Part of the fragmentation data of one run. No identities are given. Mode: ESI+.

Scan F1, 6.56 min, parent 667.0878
m/e	rel_int [%]
622.028	100
623.036	19
540.007	14
148.010	4
455.997	3
602.090	3
476.011	2
329.183	2
340.803	2
603.045	2
559.011	2
445.017	2
558.022	2
184.081	2
290.922	2

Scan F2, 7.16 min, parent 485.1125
m/e	rel_int [%]
485.111	100
227.040	22
301.062	12
225.058	10
226.052	8
209.030	8
223.064	7
283.049	6
207.031	5
302.056	5
300.060	5
149.044	4
299.063	4
284.049	3
228.050	3
285.030	3
281.051	3
208.035	2

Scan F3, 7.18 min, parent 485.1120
m/e	rel_int [%]
485.114	100
225.045	13
301.057	11
227.041	11
223.065	7
226.043	5
282.051	5
300.063	5
208.033	4
209.033	4
283.051	4
207.030	4
281.052	4
299.059	4
302.065	3
224.066	3
285.027	3
357.072	3

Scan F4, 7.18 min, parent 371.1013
m/e	rel_int [%]
266.998	100
285.009	89
299.061	47
281.053	38
268.978	35
368.429	32
283.032	28
355.069	25
267.999	24
149.046	17
282.027	15
303.988	14
250.963	14
265.026	13
191.178	12
286.010	12
333.983	12
287.001	12

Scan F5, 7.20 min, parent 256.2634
m/e	rel_int [%]
256.261	100
102.091	16
130.121	8
157.095	7
123.074	6
156.898	6
116.104	2

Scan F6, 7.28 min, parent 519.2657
m/e	rel_int [%]
519.262	100
363.177	36
307.116	18
352.193	12
504.237	12
364.172	12
296.965	9
517.465	8
362.692	7
390.808	7
252.271	6
251.048	6
385.959	4

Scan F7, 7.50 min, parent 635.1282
m/e	rel_int [%]
635.131	100
376.251	31
140.040	20
516.209	16
287.012	15
173.081	15
359.022	15
284.990	11
431.109	11
345.976	11
385.132	11
169.031	10
282.055	10
260.805	10
358.213	10
357.056	10
392.016	10
344.011	9

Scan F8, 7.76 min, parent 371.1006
m/e	rel_int [%]
285.009	100
266.999	71
299.061	28
281.051	28
268.979	22
355.070	19
286.011	17
287.007	12
268.000	12
283.030	11
300.064	10
149.045	10
250.967	9
265.020	8
282.052	8
303.019	6
301.059	6
368.415	6

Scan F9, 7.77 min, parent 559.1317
m/e	rel_int [%]
559.132	100
357.067	8
301.059	7
225.052	6
223.065	5
299.064	5
227.043	5
283.048	4
287.008	4
224.065	4
358.066	4
268.999	3
356.075	3
285.011	3
226.041	3
286.012	2
209.032	2
267.002	2

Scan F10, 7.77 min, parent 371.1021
m/e	rel_int [%]
285.011	100
267.000	71
299.063	45
281.052	39
268.978	23
286.008	22
268.002	20
287.008	14
355.068	13
250.968	13
303.025	9
282.053	9
283.037	9
265.014	7
149.046	6
301.058	6
167.055	6
269.985	6

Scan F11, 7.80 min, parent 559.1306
m/e	rel_int [%]
559.132	100
301.067	15
300.062	11
207.034	11
303.064	9
284.998	9
282.054	7
266.994	7
228.041	7
374.106	7
286.016	7
287.008	7
356.064	7
227.038	6
223.068	6
509.452	6
225.035	6
302.068	6

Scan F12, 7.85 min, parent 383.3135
m/e	rel_int [%]
383.314	100
167.153	23
97.132	20
381.332	16
331.213	13
198.999	12
338.344	9
321.314	6

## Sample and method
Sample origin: Oculina patagonica
MS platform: maXis
Study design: Oculina patagonica corals and the pathogens Vibrio mediterranei and Vibrio coralliilyticus were studied alone and together, in petri-dish cultures and in coral experiments at 20 and 28 °C. Corals were uninfected, infected, or exposed to vibrios enclosed in dialysis membranes. The aim was to see how Vibrio competition changes coral metabolomes.
Method: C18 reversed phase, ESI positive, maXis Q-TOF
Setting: 20 °C
Treatment: V. mediterranei alone in membrane
Material: coral tissue
Title: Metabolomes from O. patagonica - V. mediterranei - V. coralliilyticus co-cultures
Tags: Coral, vibrio, Coral bleaching
